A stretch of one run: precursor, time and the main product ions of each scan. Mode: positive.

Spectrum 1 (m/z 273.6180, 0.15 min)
[173.818:54] | [188.980:38] | [200.973:32] | [213.125:27] | [215.215:32] | [229.075:36] | [235.215:34] | [252.182:26] |
[256.202:36] | [257.222:100]

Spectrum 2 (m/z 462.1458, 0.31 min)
[225.204:2] | [347.118:3] | [377.063:3] | [399.053:3] | [401.984:13] | [403.239:5] | [411.346:4] | [418.071:5] |
[444.220:10] | [445.202:100]

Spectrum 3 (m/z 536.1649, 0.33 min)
[122.962:6] | [149.045:56] | [167.055:10] | [221.085:12] | [281.051:100] | [299.062:77] | [341.020:11] | [344.976:20] |
[359.031:10] | [415.036:48]

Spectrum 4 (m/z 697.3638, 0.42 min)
[323.319:90] | [340.048:29] | [550.399:23] | [576.676:23] | [612.173:35] | [637.856:25] | [675.498:21] | [679.003:45] |
[679.894:57] | [680.571:100]

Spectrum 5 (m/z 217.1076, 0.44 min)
[81.929:11] | [111.042:18] | [129.062:7] | [135.101:11] | [155.094:62] | [160.878:14] | [166.064:5] | [172.994:100] |
[189.183:8] | [199.101:65]

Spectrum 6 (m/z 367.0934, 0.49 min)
[123.088:7] | [215.109:10] | [307.324:12] | [308.961:100] | [323.169:12] | [331.390:9] | [335.273:6] | [340.048:36] |
[341.053:7] | [349.252:15]

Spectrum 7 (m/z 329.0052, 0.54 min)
[174.858:7] | [209.033:14] | [222.121:7] | [224.896:9] | [243.987:7] | [250.992:51] | [252.898:100] | [255.225:11] |
[269.132:15] | [311.264:18]

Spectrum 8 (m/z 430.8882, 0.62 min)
[181.075:14] | [208.918:13] | [319.008:56] | [320.956:100] | [342.137:19] | [343.026:28] | [371.084:16] | [385.163:26] |
[394.986:16] | [413.340:14]

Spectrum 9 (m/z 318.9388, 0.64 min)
[128.997:3] | [215.166:4] | [258.919:10] | [275.141:10] | [275.949:3] | [278.854:7] | [283.074:3] | [300.966:100] |
[301.960:14] | [316.879:3]

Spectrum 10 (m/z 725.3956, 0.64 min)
[235.170:12] | [333.415:14] | [351.429:100] | [597.154:12] | [621.295:9] | [640.117:20] | [681.470:19] | [696.327:32] |
[706.885:35] | [708.257:36]

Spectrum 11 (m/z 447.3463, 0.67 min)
[85.063:19] | [99.038:11] | [141.076:68] | [289.118:45] | [307.106:23] | [343.028:11] | [387.134:22] | [429.154:42] |
[430.109:13] | [431.083:100]

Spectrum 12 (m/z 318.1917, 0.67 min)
[233.207:22] | [255.291:16] | [258.158:10] | [259.106:21] | [274.003:21] | [275.266:14] | [283.168:13] | [299.940:64] |
[300.994:100] | [310.386:9]

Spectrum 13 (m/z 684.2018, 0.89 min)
[309.164:5] | [341.191:18] | [355.250:29] | [357.251:5] | [429.218:100] | [489.213:10] | [537.070:7] | [591.435:8] |
[621.990:5] | [666.537:21]

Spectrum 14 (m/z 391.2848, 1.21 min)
[71.100:11] | [113.118:32] | [148.945:96] | [166.972:29] | [261.154:21] | [279.120:100] | [289.294:2] | [307.198:3] |
[331.088:6] | [373.235:10]

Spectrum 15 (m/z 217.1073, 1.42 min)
[129.087:11] | [133.019:10] | [142.956:6] | [147.189:15] | [155.032:25] | [156.997:15] | [158.030:7] | [173.041:100] |
[187.223:7] | [199.043:36]

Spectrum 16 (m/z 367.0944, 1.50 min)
[164.939:5] | [184.194:6] | [261.236:6] | [282.199:7] | [284.856:4] | [307.143:8] | [309.034:100] | [323.309:8] |
[340.091:31] | [349.041:27]

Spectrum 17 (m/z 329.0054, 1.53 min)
[98.860:9] | [174.979:9] | [183.109:9] | [197.202:7] | [209.113:14] | [250.973:61] | [253.046:100] | [255.273:12] |
[268.941:11] | [285.341:10]

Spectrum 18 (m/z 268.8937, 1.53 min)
[113.084:5] | [122.983:6] | [181.085:7] | [209.135:5] | [210.256:9] | [215.103:6] | [233.207:17] | [241.275:6] |
[251.116:100] | [252.025:12]

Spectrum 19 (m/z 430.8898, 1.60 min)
[208.934:20] | [318.962:40] | [320.877:100] | [342.046:19] | [343.079:26] | [361.149:17] | [371.060:22] | [373.132:23] |
[385.209:10] | [413.189:50]

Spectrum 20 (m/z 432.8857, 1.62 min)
[123.003:10] | [196.991:10] | [293.292:10] | [319.191:21] | [320.940:84] | [322.984:77] | [389.031:11] | [415.296:100] |
[416.363:19] | [423.843:8]

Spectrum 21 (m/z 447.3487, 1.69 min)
[85.102:15] | [141.117:50] | [289.120:69] | [385.183:11] | [403.073:16] | [417.239:15] | [429.268:38] | [430.192:21] |
[431.109:100] | [432.242:13]

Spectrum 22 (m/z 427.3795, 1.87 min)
[111.041:7] | [129.060:9] | [185.079:19] | [203.225:7] | [269.248:100] | [287.292:22] | [297.365:10] | [315.242:16] |
[328.977:12] | [409.065:24]

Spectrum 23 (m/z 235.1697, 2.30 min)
[79.057:5] | [147.085:11] | [175.110:10] | [179.073:38] | [199.161:9] | [200.128:6] | [207.215:17] | [208.948:10] |
[217.266:100]

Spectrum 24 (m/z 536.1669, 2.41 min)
[147.066:11] | [149.045:53] | [221.086:13] | [223.060:11] | [281.051:100] | [299.062:90] | [341.017:11] | [344.976:19] |
[359.027:12] | [415.037:49]

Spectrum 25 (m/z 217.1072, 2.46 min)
[119.095:5] | [128.149:9] | [155.067:49] | [155.865:7] | [157.172:20] | [158.005:16] | [173.122:100] | [176.042:15] |
[199.063:67]

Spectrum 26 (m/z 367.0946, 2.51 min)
[151.049:7] | [197.145:6] | [225.121:7] | [267.221:8] | [279.055:8] | [306.931:9] | [309.012:100] | [338.853:10] |
[340.162:40] | [349.230:30]

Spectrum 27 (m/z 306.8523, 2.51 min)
[137.163:23] | [166.870:16] | [192.956:25] | [195.084:54] | [211.091:19] | [231.037:23] | [264.247:31] | [265.139:23] |
[271.113:38] | [289.275:100]

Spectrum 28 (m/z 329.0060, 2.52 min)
[175.001:25] | [177.094:5] | [244.120:7] | [251.142:59] | [253.005:100] | [254.152:5] | [269.148:6] | [287.868:5] |
[297.215:11] | [311.164:12]

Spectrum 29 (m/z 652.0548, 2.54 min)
[327.931:8] | [346.126:8] | [369.100:17] | [448.493:15] | [449.128:100] | [452.494:9] | [548.040:11] | [614.546:11] |
[634.907:13] | [635.547:12]

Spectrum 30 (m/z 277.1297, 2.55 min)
[110.917:20] | [159.162:40] | [181.081:23] | [191.163:13] | [197.011:35] | [203.018:100] | [217.984:15] | [221.117:61] |
[241.286:21] | [259.159:61]

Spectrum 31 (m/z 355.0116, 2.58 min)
[88.063:21] | [102.987:22] | [233.162:19] | [266.997:24] | [269.976:20] | [282.882:20] | [294.884:92] | [303.331:29] |
[336.991:100] | [338.207:46]

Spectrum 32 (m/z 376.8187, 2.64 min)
[169.045:27] | [278.911:100] | [295.188:38] | [297.066:40] | [304.049:33] | [313.233:70] | [314.043:33] | [316.893:97] |
[331.203:38] | [359.317:82]

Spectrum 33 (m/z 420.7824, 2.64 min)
[239.246:19] | [301.087:20] | [322.924:100] | [357.104:20] | [363.315:26] | [376.224:36] | [377.217:23] | [402.733:92] |
[403.333:46] | [414.684:34]

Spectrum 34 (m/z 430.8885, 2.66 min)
[210.952:22] | [319.064:68] | [321.050:100] | [341.260:25] | [342.096:25] | [343.179:21] | [367.445:39] | [385.211:81] |
[413.360:27] | [422.366:48]

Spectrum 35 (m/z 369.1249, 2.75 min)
[114.025:5] | [160.008:89] | [160.995:63] | [161.995:100] | [208.068:25] | [209.066:16] | [233.042:5] | [234.040:6] |
[336.161:17] | [337.139:23]

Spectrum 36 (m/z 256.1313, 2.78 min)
[98.096:2] | [116.107:1] | [156.138:14] | [174.149:100] | [256.131:16]

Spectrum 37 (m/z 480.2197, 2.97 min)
[253.167:7] | [263.074:30] | [373.010:9] | [392.395:5] | [399.302:7] | [417.312:8] | [433.718:6] | [435.237:100] |
[462.478:29] | [472.106:5]

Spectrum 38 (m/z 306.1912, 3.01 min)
[115.075:6] | [125.060:3] | [174.039:100] | [251.919:3] | [282.732:3]

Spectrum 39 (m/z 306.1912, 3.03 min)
[115.041:38] | [125.090:33] | [143.110:50] | [215.120:29] | [232.226:57] | [243.125:85] | [261.177:76] | [274.298:24] |
[288.198:100] | [289.219:54]

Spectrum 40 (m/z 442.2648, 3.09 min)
[123.034:6] | [337.339:6] | [339.251:4] | [345.261:7] | [368.310:20] | [379.349:23] | [397.337:31] | [407.253:8] |
[424.290:100] | [425.365:30]

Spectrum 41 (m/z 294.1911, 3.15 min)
[98.960:11] | [101.059:44] | [121.085:18] | [122.988:35] | [131.083:9] | [181.014:44] | [220.193:48] | [231.110:81] |
[276.167:100] | [277.215:10]

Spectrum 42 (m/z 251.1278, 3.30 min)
[123.081:3] | [128.953:2] | [149.060:40] | [153.070:5] | [163.110:2] | [193.084:10] | [205.122:67] | [233.036:3] |
[233.117:100] | [251.125:66]

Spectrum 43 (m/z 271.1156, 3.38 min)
[123.042:20] | [125.021:6] | [128.954:100] | [136.062:3] | [137.058:11] | [139.073:3] | [140.143:4] | [181.084:5] |
[197.079:65] | [271.115:80]

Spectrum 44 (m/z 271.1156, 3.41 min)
[113.091:10] | [123.028:22] | [124.958:6] | [136.972:34] | [171.000:9] | [179.066:6] | [183.114:5] | [197.101:100] |
[235.163:5] | [253.142:12]

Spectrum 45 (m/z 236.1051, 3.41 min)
[97.088:11] | [114.091:1] | [138.128:1] | [150.032:1] | [177.055:1] | [178.063:21] | [179.107:1] | [190.063:1] |
[219.102:23] | [236.105:100]

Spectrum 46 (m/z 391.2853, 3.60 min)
[113.072:28] | [148.972:97] | [167.023:20] | [242.945:3] | [261.116:22] | [278.119:5] | [279.169:100] | [280.171:4] |
[347.179:2] | [373.191:7]

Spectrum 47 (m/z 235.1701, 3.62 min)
[83.097:24] | [97.084:38] | [151.118:11] | [179.202:92] | [207.123:27] | [217.198:65] | [219.212:100]

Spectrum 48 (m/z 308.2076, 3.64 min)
[101.057:36] | [131.011:24] | [156.189:14] | [164.004:14] | [195.118:29] | [210.007:40] | [225.809:47] | [273.212:11] |
[290.321:41] | [292.073:100]

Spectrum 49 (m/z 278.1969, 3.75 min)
[115.116:15] | [179.181:10] | [181.162:8] | [215.183:100] | [233.276:10] | [241.261:14] | [242.210:13] | [243.216:16] |
[260.274:12] | [261.299:8]

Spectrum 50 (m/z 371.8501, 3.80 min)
[133.016:25] | [136.071:17] | [171.112:40] | [172.158:21] | [177.029:20] | [327.265:100] | [353.315:17] | [354.311:13] |
[355.322:33] | [356.235:15]

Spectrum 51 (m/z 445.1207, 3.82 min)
[171.099:8] | [253.160:4] | [310.173:12] | [311.353:5] | [371.280:5] | [383.232:5] | [400.466:19] | [427.387:13] |
[429.158:100] | [436.784:82]

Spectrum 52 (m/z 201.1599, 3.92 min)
[74.083:100] | [102.077:24] | [123.150:9] | [138.090:83] | [156.067:60] | [168.135:37] | [171.130:40] | [173.221:22] |
[183.114:62] | [184.037:33]

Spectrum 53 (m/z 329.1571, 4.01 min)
[122.965:13] | [136.993:20] | [181.130:19] | [183.012:29] | [195.078:14] | [197.043:39] | [251.122:7] | [253.042:14] |
[255.106:100] | [269.226:10]

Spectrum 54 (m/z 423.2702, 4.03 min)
[265.172:20] | [293.295:20] | [302.197:26] | [329.286:23] | [347.286:78] | [349.258:32] | [363.127:25] | [365.230:28] |
[405.273:100] | [414.758:44]

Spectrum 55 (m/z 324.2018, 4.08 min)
[95.061:36] | [103.922:39] | [109.085:39] | [140.144:100] | [150.957:37] | [193.853:38] | [199.150:39] | [267.120:76] |
[286.178:43] | [310.017:44]

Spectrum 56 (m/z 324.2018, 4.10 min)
[193.167:26] | [234.031:22] | [240.127:62] | [265.127:21] | [266.292:27] | [267.201:47] | [279.119:73] | [289.291:34] |
[306.233:100] | [307.250:62]

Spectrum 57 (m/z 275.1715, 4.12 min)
[169.172:7] | [189.009:7] | [215.127:28] | [229.278:26] | [230.167:9] | [233.172:26] | [239.215:16] | [240.174:25] |
[257.238:72] | [258.134:100]

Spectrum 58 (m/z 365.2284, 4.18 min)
[109.093:13] | [156.167:22] | [277.183:14] | [291.223:26] | [301.259:14] | [302.244:37] | [305.264:15] | [307.151:46] |
[347.351:100] | [348.113:14]

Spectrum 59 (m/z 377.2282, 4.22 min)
[197.213:32] | [274.164:39] | [289.168:37] | [296.133:46] | [297.127:65] | [314.373:45] | [317.018:29] | [319.154:31] |
[359.321:100] | [368.368:29]

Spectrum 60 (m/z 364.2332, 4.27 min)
[97.051:28] | [113.119:21] | [115.063:30] | [122.992:21] | [169.113:54] | [283.255:44] | [290.207:17] | [301.286:86] |
[346.211:100] | [347.280:33]

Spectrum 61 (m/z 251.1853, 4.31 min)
[58.973:15] | [101.110:2] | [115.004:2] | [117.011:49] | [123.067:3] | [135.020:6] | [175.067:40] | [193.045:8] |
[209.044:3] | [233.071:100]

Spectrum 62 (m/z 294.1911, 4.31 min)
[115.916:43] | [131.071:58] | [140.143:100] | [165.042:48] | [253.895:46] | [260.828:45]

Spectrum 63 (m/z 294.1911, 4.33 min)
[99.006:19] | [101.013:22] | [123.039:55] | [131.009:23] | [220.103:34] | [231.134:89] | [236.133:32] | [249.143:49] |
[276.165:100] | [277.165:36]

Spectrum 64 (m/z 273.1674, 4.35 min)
[138.105:10] | [140.084:13] | [141.073:15] | [155.046:11] | [168.168:9] | [173.157:11] | [213.172:29] | [214.958:15] |
[226.184:8] | [256.230:100]

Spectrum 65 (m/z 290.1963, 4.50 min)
[127.081:39] | [171.140:40] | [185.137:32] | [216.121:18] | [227.098:81] | [245.223:31] | [255.138:27] | [258.156:22] |
[272.163:62] | [273.167:100]

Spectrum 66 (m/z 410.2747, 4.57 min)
[97.131:28] | [115.028:22] | [123.023:62] | [221.256:20] | [295.361:45] | [329.214:44] | [350.002:27] | [365.269:26] |
[392.369:100] | [393.301:24]

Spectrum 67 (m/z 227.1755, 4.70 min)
[99.073:6] | [140.170:10] | [155.114:5] | [163.212:5] | [167.025:12] | [169.050:24] | [181.175:7] | [185.180:6] |
[191.141:11] | [209.192:100]

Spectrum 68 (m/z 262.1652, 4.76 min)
[99.109:19] | [113.064:17] | [127.057:14] | [162.168:16] | [185.089:26] | [188.114:16] | [202.095:14] | [227.067:100] |
[244.170:42] | [245.111:67]

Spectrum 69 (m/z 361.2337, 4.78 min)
[139.070:61] | [213.263:57] | [229.121:52] | [255.250:49] | [269.263:42] | [287.209:100] | [298.153:41] | [316.125:46] |
[329.241:70] | [343.182:75]

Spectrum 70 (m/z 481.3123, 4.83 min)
[157.059:28] | [215.140:20] | [369.280:52] | [387.210:68] | [405.206:100] | [421.291:22] | [423.364:51] | [436.475:20] |
[437.405:19] | [463.408:23]

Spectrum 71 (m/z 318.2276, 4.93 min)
[99.021:18] | [113.053:26] | [123.077:17] | [137.091:32] | [244.235:17] | [255.116:100] | [273.175:37] | [283.236:18] |
[300.161:20] | [301.124:84]

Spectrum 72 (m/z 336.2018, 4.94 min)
[146.061:69] | [165.957:75] | [256.821:81] | [263.887:67] | [263.905:62] | [318.197:100]

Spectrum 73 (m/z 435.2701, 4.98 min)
[321.018:47] | [323.017:62] | [351.208:31] | [372.261:79] | [389.354:79] | [390.338:51] | [392.230:59] | [403.253:27] |
[417.216:100] | [418.314:34]

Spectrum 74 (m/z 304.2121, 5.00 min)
[123.110:7] | [169.123:11] | [185.145:10] | [241.171:19] | [244.069:11] | [244.941:9] | [259.190:100] | [269.071:11] |
[286.144:26] | [287.061:53]

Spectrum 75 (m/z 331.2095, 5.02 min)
[167.215:13] | [199.124:15] | [253.084:66] | [255.118:32] | [257.196:19] | [271.239:30] | [286.254:41] | [303.109:12] |
[313.245:100] | [314.285:44]

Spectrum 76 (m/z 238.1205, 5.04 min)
[98.096:13] | [138.128:1] | [156.138:100] | [180.079:16] | [238.120:48]

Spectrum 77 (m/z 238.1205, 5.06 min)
[99.055:2] | [156.133:100] | [179.228:1] | [180.169:19] | [194.139:2] | [196.149:1] | [202.134:3] | [210.178:1] |
[220.129:18] | [221.244:4]

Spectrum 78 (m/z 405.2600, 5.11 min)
[304.207:59] | [324.254:35] | [331.276:59] | [342.246:53] | [345.176:55] | [347.191:33] | [348.924:33] | [360.310:83] |
[387.267:100] | [388.130:86]

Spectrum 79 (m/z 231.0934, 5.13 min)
[171.028:47] | [173.047:36] | [175.072:100] | [183.082:11] | [185.092:33] | [187.192:24] | [189.143:29] | [199.169:15] |
[203.163:74] | [214.220:37]

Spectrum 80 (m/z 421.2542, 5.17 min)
[123.057:27] | [125.061:28] | [325.261:40] | [359.189:81] | [364.209:30] | [377.366:37] | [378.182:27] | [390.180:33] |
[404.296:100] | [405.162:50]

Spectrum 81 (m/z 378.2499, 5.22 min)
[97.046:25] | [99.114:23] | [125.109:14] | [244.242:14] | [292.299:80] | [315.327:26] | [333.297:57] | [343.259:22] |
[360.391:100] | [361.284:29]

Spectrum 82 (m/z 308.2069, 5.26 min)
[95.885:34] | [99.092:52] | [101.059:100] | [128.953:41] | [140.143:53] | [143.011:33] | [247.225:30] | [290.173:46]

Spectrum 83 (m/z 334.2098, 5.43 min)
[113.064:27] | [169.068:13] | [187.156:6] | [251.235:16] | [260.156:10] | [271.187:13] | [289.254:12] | [292.305:8] |
[316.254:100] | [317.252:10]

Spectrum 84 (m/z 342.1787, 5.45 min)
[197.169:16] | [237.151:14] | [279.233:37] | [282.183:11] | [297.217:100] | [298.257:11] | [308.236:13] | [310.313:11] |
[324.355:23] | [325.370:32]

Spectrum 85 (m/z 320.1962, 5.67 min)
[99.025:67] | [115.019:53] | [125.065:65] | [139.133:40] | [157.090:48] | [163.129:40] | [237.238:31] | [257.136:31] |
[302.223:100] | [303.145:85]

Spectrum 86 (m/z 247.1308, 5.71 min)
[149.117:34] | [175.106:14] | [187.157:22] | [189.140:29] | [191.168:13] | [201.156:36] | [203.160:18] | [205.115:42] |
[219.123:51] | [229.125:100]

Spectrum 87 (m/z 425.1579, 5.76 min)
[337.265:7] | [351.266:10] | [365.272:14] | [367.324:7] | [379.266:11] | [380.337:14] | [390.228:6] | [395.307:5] |
[407.359:26] | [408.258:100]

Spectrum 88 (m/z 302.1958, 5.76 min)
[99.044:14] | [102.091:10] | [147.183:5] | [157.086:8] | [216.178:6] | [241.237:9] | [243.887:6] | [246.125:28] |
[256.105:6] | [275.175:100]

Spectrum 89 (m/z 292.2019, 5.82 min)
[149.134:11] | [207.202:14] | [209.189:64] | [217.183:11] | [218.134:10] | [232.046:12] | [256.222:14] | [260.249:11] |
[274.105:100] | [275.161:30]

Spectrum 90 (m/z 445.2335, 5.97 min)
[181.162:5] | [253.250:6] | [255.137:15] | [313.281:6] | [329.288:12] | [371.354:11] | [385.276:14] | [387.321:9] |
[427.281:15] | [429.156:100]

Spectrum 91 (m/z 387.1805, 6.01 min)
[96.984:5] | [105.044:100] | [119.045:6] | [126.954:16] | [145.092:4] | [233.066:5] | [263.091:17] | [265.112:9] |
[281.084:52] | [369.371:7]

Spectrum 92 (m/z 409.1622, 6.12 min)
[292.230:36] | [293.227:32] | [332.369:8] | [349.080:6] | [361.362:5] | [362.360:5] | [363.362:6] | [364.345:14] |
[391.439:11] | [392.312:100]

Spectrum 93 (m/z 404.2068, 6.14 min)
[122.968:2] | [237.269:2] | [295.309:3] | [325.287:2] | [341.225:11] | [359.246:15] | [369.341:2] | [372.443:2] |
[386.251:18] | [387.237:100]

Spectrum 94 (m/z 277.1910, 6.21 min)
[149.008:14] | [203.160:25] | [217.130:14] | [219.178:22] | [221.201:15] | [231.122:14] | [235.183:14] | [241.274:12] |
[249.206:11] | [259.136:100]

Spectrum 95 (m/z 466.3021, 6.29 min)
[381.390:7] | [393.419:13] | [403.400:21] | [406.449:7] | [407.346:16] | [408.380:18] | [419.482:24] | [421.293:48] |
[448.403:100] | [449.258:98]

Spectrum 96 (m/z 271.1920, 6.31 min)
[113.049:12] | [137.022:17] | [183.160:9] | [197.108:28] | [211.068:26] | [225.165:55] | [235.224:30] | [243.226:10] |
[253.198:100] | [254.155:56]

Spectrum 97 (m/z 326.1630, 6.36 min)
[183.116:24] | [219.021:54] | [243.039:45] | [251.012:89] | [266.130:31] | [281.216:100] | [291.254:23] | [308.217:92] |
[309.154:72] | [318.296:22]

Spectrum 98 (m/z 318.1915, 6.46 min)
[97.101:19] | [113.003:45] | [123.073:17] | [126.959:16] | [169.165:19] | [171.157:36] | [237.302:16] | [273.303:17] |
[300.222:65] | [301.252:100]

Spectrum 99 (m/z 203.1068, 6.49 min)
[112.086:41] | [133.024:31] | [142.951:26] | [145.083:27] | [150.004:76] | [157.072:47] | [161.136:100] | [170.136:38] |
[175.195:94] | [184.182:39]

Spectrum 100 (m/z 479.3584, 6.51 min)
[292.228:13] | [378.276:9] | [388.280:10] | [392.341:34] | [416.267:10] | [419.050:21] | [421.239:16] | [434.341:42] |
[461.269:22] | [462.330:100]

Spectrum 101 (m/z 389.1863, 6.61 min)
[105.011:100] | [106.024:55] | [107.083:15] | [127.009:14] | [264.231:15] | [265.223:24] | [282.095:21] | [283.223:46] |
[333.243:60] | [371.232:28]

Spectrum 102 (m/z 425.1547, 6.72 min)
[277.259:4] | [278.232:6] | [289.083:5] | [351.239:4] | [365.211:5] | [367.352:9] | [390.319:19] | [406.431:4] |
[407.285:21] | [408.288:100]

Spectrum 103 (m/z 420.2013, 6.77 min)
[283.090:6] | [288.124:4] | [313.071:6] | [318.193:8] | [343.120:7] | [364.278:5] | [374.247:7] | [375.253:23] |
[402.142:24] | [403.188:100]

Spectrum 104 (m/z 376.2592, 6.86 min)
[209.124:2] | [275.225:1] | [292.319:1] | [293.161:19] | [302.181:9] | [313.259:1] | [358.236:12] | [359.241:1] |
[376.262:100]

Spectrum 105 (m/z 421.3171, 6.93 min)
[376.260:11] | [377.262:100]

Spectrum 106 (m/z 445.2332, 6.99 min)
[181.083:8] | [329.296:9] | [376.333:9] | [377.466:10] | [385.253:17] | [409.400:11] | [427.360:22] | [428.007:6] |
[429.221:100] | [439.316:10]

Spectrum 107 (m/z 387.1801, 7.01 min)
[96.987:4] | [105.018:100] | [118.981:7] | [126.955:16] | [144.935:4] | [233.065:6] | [245.072:4] | [263.095:17] |
[265.115:10] | [281.101:49]

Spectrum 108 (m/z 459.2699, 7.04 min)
[219.162:17] | [340.207:19] | [371.244:26] | [383.358:17] | [399.280:36] | [401.392:20] | [403.346:100] | [415.118:22] |
[441.340:98] | [442.323:64]

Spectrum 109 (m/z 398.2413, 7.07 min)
[245.092:6] | [335.189:13] | [338.254:15] | [339.146:7] | [340.268:6] | [363.397:6] | [367.713:4] | [380.206:100] |
[381.357:40] | [389.440:7]

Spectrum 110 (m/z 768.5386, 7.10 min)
[393.297:57] | [421.306:42] | [465.327:63] | [485.487:40] | [670.551:44] | [733.379:58] | [736.705:51] | [750.689:66] |
[751.591:100] | [759.880:43]

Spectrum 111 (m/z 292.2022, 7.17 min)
[141.134:13] | [209.026:100] | [210.049:39] | [232.040:11] | [233.157:6] | [236.199:11] | [246.221:5] | [248.219:4] |
[274.262:42] | [275.191:22]

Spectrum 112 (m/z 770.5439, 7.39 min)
[377.458:25] | [394.325:30] | [409.247:28] | [582.526:26] | [697.186:27] | [734.371:24] | [735.173:27] | [739.365:39] |
[752.951:84] | [753.604:100]

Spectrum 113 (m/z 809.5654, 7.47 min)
[409.415:33] | [434.389:100] | [436.074:44] | [651.297:54] | [715.921:42] | [736.512:56] | [751.730:35] | [759.075:32] |
[766.194:56] | [791.445:32]

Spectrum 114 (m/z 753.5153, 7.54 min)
[182.103:4] | [228.143:3] | [277.029:4] | [376.259:54] | [377.263:100] | [378.266:56] | [410.376:3] | [551.377:3] |
[679.199:4] | [716.022:3]

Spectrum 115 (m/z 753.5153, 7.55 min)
[376.317:63] | [377.314:100] | [378.312:57] | [379.152:1]

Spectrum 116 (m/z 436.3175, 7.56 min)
[90.087:6] | [98.095:6] | [142.089:7] | [162.826:6] | [250.281:7] | [376.258:10] | [377.262:100] | [436.313:33]

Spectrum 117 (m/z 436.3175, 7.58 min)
[293.268:3] | [349.361:4] | [351.051:4] | [373.191:5] | [376.347:26] | [377.249:100] | [378.386:24] | [391.371:15] |
[418.367:11] | [419.346:27]

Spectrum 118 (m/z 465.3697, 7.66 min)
[335.236:11] | [376.393:28] | [377.390:47] | [378.290:100] | [389.309:10] | [402.345:24] | [407.383:10] | [420.367:26] |
[447.327:42] | [448.241:39]

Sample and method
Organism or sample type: Homo sapiens
Instrument: LTQ Orbitrap Velos
Treatment: icMERS-CoV infection
Material: primary lung fibroblasts
Time: 36 h
Method: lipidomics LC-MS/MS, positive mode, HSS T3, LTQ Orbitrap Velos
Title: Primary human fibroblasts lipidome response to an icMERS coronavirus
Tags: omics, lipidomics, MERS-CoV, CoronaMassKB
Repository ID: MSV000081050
